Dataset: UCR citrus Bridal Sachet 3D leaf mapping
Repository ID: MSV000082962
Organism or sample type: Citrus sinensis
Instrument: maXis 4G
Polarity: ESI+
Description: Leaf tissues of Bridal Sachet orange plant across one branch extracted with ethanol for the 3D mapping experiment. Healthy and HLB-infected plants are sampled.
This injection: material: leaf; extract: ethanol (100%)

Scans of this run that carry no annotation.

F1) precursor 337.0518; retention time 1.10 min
86.098:4 / 97.029:4 / 105.033:4 / 134.044:5 / 233.026:4 / 248.991:4 / 289.082:4 / 313.981:4 / 315.065:4 / 337.053:100

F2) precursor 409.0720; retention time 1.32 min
145.032:7 / 147.019:7 / 162.968:7 / 177.050:29 / 178.056:9 / 199.034:7 / 200.044:8 / 233.026:20 / 288.900:7 / 409.078:100

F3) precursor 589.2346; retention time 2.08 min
134.060:7 / 137.052:8 / 176.071:11 / 207.065:29 / 209.065:8 / 221.127:26 / 222.130:15 / 295.035:7 / 398.141:7 / 589.237:100

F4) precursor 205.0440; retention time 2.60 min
98.972:7 / 105.034:7 / 105.067:19 / 119.057:5 / 158.996:8 / 171.049:27 / 177.007:9 / 183.048:5 / 192.053:13 / 205.045:100

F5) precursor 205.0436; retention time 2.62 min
105.071:31 / 159.000:12 / 159.119:13 / 171.049:45 / 177.005:17 / 178.055:22 / 186.069:17 / 191.026:17 / 203.063:14 / 205.041:100

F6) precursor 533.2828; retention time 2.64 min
160.076:8 / 177.056:5 / 205.133:3 / 206.041:5 / 207.065:15 / 210.114:2 / 265.087:4 / 311.139:3 / 531.302:4 / 533.283:100

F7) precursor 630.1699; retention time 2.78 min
153.017:18 / 177.052:15 / 303.085:100 / 304.089:19 / 395.063:8 / 449.142:24 / 465.140:19 / 476.112:25 / 611.196:11 / 630.165:38

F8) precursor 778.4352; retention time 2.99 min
237.133:3 / 334.209:2 / 423.206:2 / 468.274:2 / 661.105:2 / 690.359:2 / 733.419:2 / 750.446:4 / 761.408:3 / 778.436:100

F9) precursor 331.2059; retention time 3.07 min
166.998:4 / 177.052:8 / 251.119:5 / 281.086:4 / 303.198:5 / 325.006:4 / 329.003:5 / 329.050:4 / 329.194:46 / 331.207:100

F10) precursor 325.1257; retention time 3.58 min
99.043:5 / 114.971:5 / 219.019:7 / 278.155:8 / 288.157:6 / 292.141:6 / 293.147:11 / 304.087:7 / 306.153:7 / 325.125:100

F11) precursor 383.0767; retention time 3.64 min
105.032:100 / 117.088:7 / 147.108:8 / 166.075:10 / 261.042:12 / 320.145:8 / 348.000:7 / 367.270:29 / 374.070:8 / 383.074:75

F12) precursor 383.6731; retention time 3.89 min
157.081:6 / 210.047:5 / 230.094:7 / 234.140:6 / 303.128:6 / 338.158:6 / 361.099:7 / 368.674:7 / 374.664:17 / 383.676:100

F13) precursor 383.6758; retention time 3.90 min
130.065:14 / 205.093:7 / 218.112:7 / 263.096:8 / 313.137:9 / 321.154:7 / 369.666:8 / 374.667:15 / 376.673:11 / 383.677:100

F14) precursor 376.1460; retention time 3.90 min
130.067:22 / 155.090:6 / 170.057:16 / 205.036:5 / 227.066:5 / 250.046:8 / 296.139:6 / 306.213:5 / 362.151:5 / 376.147:100

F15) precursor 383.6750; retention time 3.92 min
130.047:11 / 130.065:31 / 204.145:10 / 254.123:10 / 297.093:9 / 316.146:9 / 321.146:11 / 323.077:11 / 369.687:11 / 383.675:100

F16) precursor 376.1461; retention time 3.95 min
130.063:16 / 170.054:11 / 229.904:8 / 259.087:12 / 266.072:9 / 276.100:8 / 344.119:7 / 346.154:7 / 367.129:7 / 376.147:100

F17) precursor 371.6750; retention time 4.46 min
151.066:4 / 156.988:3 / 253.794:4 / 327.651:8 / 328.157:4 / 343.220:4 / 349.663:11 / 350.166:4 / 350.661:5 / 371.677:100

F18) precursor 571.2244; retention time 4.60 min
109.030:5 / 115.061:8 / 159.116:22 / 268.121:7 / 305.177:6 / 323.175:27 / 480.260:6 / 523.206:7 / 569.289:20 / 571.226:100

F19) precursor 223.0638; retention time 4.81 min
84.964:22 / 141.956:10 / 177.091:20 / 182.922:13 / 197.974:19 / 207.042:25 / 209.008:13 / 211.004:17 / 223.067:100

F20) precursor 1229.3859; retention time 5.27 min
395.072:19 / 396.074:5 / 410.095:8 / 425.120:100 / 426.125:18 / 827.254:22 / 828.260:7

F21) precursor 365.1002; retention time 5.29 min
233.956:5 / 274.904:5 / 310.035:6 / 332.308:7 / 335.053:20 / 349.086:5 / 350.070:9 / 350.975:5 / 351.279:5 / 365.105:100

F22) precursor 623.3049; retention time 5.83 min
248.060:8 / 277.215:11 / 323.146:100 / 324.144:15 / 488.256:8 / 526.779:7 / 553.304:7 / 557.047:8 / 596.972:7 / 621.416:33

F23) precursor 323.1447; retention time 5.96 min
119.000:12 / 179.105:6 / 202.033:8 / 220.994:7 / 276.095:10 / 277.094:4 / 303.135:6 / 310.923:5 / 323.147:100

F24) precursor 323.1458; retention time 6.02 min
149.003:7 / 195.099:9 / 205.093:11 / 219.048:8 / 277.935:9 / 279.719:7 / 280.343:7 / 287.014:7 / 309.055:9 / 323.147:100

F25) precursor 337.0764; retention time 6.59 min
181.059:8 / 244.992:7 / 256.014:7 / 273.126:8 / 307.113:10 / 314.022:10 / 324.955:7 / 334.961:10 / 335.223:15 / 337.078:100

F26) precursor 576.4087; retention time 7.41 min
89.059:13 / 178.134:10 / 233.193:15 / 238.077:16 / 277.207:9 / 302.994:10 / 471.355:9 / 482.840:9 / 559.395:19 / 576.415:100

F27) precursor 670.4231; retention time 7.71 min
199.097:3 / 232.092:5 / 243.120:9 / 244.123:3 / 315.194:3 / 419.225:3 / 435.215:3 / 667.462:10 / 668.475:4 / 670.419:100

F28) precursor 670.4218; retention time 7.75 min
155.069:5 / 199.089:3 / 232.093:2 / 243.121:3 / 435.215:2 / 557.325:2 / 597.322:3 / 598.327:2 / 666.472:3 / 670.423:100

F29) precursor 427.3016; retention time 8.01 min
121.064:27 / 165.095:45 / 315.178:100 / 316.174:23 / 364.794:21 / 405.254:33 / 412.240:45 / 420.780:39 / 423.273:22 / 423.772:28

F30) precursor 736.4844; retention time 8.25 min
89.060:27 / 121.025:10 / 133.084:16 / 221.140:12 / 233.186:14 / 265.173:10 / 277.217:30 / 374.408:17 / 616.062:11 / 736.484:100
